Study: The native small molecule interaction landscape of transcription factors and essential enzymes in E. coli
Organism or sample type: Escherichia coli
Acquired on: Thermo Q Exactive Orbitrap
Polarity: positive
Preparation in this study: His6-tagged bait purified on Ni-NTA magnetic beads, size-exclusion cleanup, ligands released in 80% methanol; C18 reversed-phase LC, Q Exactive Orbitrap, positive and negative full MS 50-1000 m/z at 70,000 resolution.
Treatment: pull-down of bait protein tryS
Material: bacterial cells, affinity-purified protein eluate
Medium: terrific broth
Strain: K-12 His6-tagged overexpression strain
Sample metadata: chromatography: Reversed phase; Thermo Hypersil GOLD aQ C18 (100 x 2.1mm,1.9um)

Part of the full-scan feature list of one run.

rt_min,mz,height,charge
4.81,235.331,1.2e5,-
4.92,403.176,2.7e5,-
4.92,118.156,2.2e5,-
4.94,265.136,1.1e5,-
4.96,235.144,9.1e4,-
5.05,118.087,2.1e5,-
5.07,363.183,2.7e5,-
5.07,480.298,1.0e5,-
5.09,265.132,1.5e5,-
5.11,192.174,9.6e4,-
5.26,300.264,1.5e5,-
5.28,183.149,9.6e4,-
5.30,397.136,9.5e4,-
5.37,235.335,1.5e5,-
5.47,118.157,2.6e5,-
5.47,536.234,1.1e5,-
5.51,118.088,3.0e5,-
5.51,235.141,1.7e5,-
5.53,265.365,1.2e5,-
5.53,298.215,9.6e4,-
5.56,118.157,2.9e5,-
5.56,383.329,2.0e5,-
5.56,235.335,1.7e5,-
5.62,128.953,7.0e5,-
5.64,116.143,6.2e6,1
5.64,279.263,2.1e5,-
5.66,297.212,6.6e5,-
5.73,118.156,2.9e5,-
5.73,118.087,2.2e5,-
5.75,235.332,1.5e5,-
5.79,178.158,2.8e5,-
5.79,469.147,1.2e5,-
5.81,146.153,1.2e5,-
5.83,124.109,3.0e5,-
5.83,186.109,2.2e5,-
5.85,363.183,2.9e5,-
5.87,246.068,2.3e5,-
5.89,128.953,8.2e5,-
5.89,180.096,5.6e5,-
5.89,403.176,3.1e5,-
5.89,286.061,2.5e5,-
5.92,480.298,1.2e5,-
5.92,234.917,1.1e5,-
5.94,141.107,3.0e5,-
5.98,156.078,1.0e5,-
6.15,265.248,1.6e8,1
6.17,386.373,1.2e5,-
6.21,203.243,1.6e5,-
6.23,235.334,1.9e5,-
6.25,118.158,3.0e5,-
6.25,397.344,1.5e5,-
6.28,235.143,1.5e5,-
6.40,118.088,3.6e5,-
6.40,235.139,2.0e5,-
6.40,209.201,1.7e5,-
6.42,265.360,1.0e5,-
6.46,321.183,1.9e6,1
6.55,367.148,4.8e5,-
6.59,118.156,4.6e5,-
6.59,366.149,2.7e5,-
6.59,164.127,2.2e5,-
6.59,403.109,1.0e5,-
6.61,425.376,6.6e5,-
6.61,218.189,1.2e5,-
6.61,483.381,1.1e5,-
6.65,369.150,2.2e5,-
6.65,265.135,1.3e5,-
6.67,458.338,4.0e5,1
6.67,474.333,1.9e5,-
6.69,363.147,1.9e5,-
6.75,802.540,1.5e5,-
6.77,425.376,2.7e6,1
6.77,441.371,5.3e5,-
6.77,361.149,2.9e5,-
6.80,235.335,3.3e5,-
6.80,265.361,1.3e5,-
6.80,315.263,1.1e5,-
6.80,120.138,9.3e4,-
6.82,118.155,3.5e5,-
6.84,550.268,2.1e5,-
6.84,534.354,1.9e5,-
6.86,651.388,2.2e5,-
6.86,362.133,9.3e4,-
6.88,116.143,2.7e6,1
6.88,268.256,2.0e5,-
6.90,265.134,1.3e5,-
6.90,293.243,1.1e5,-
6.92,578.381,3.5e5,1
6.94,365.147,3.1e5,-
6.96,622.406,2.4e5,-
7.00,666.432,1.6e5,-
7.04,118.087,3.9e5,-
7.04,364.148,3.1e5,-
7.04,141.107,2.2e5,-
7.04,547.412,1.4e5,-
7.04,192.174,1.3e5,-
7.04,121.130,1.1e5,-
7.04,329.245,9.9e4,-
7.04,499.391,9.7e4,-
7.06,235.139,2.5e5,-
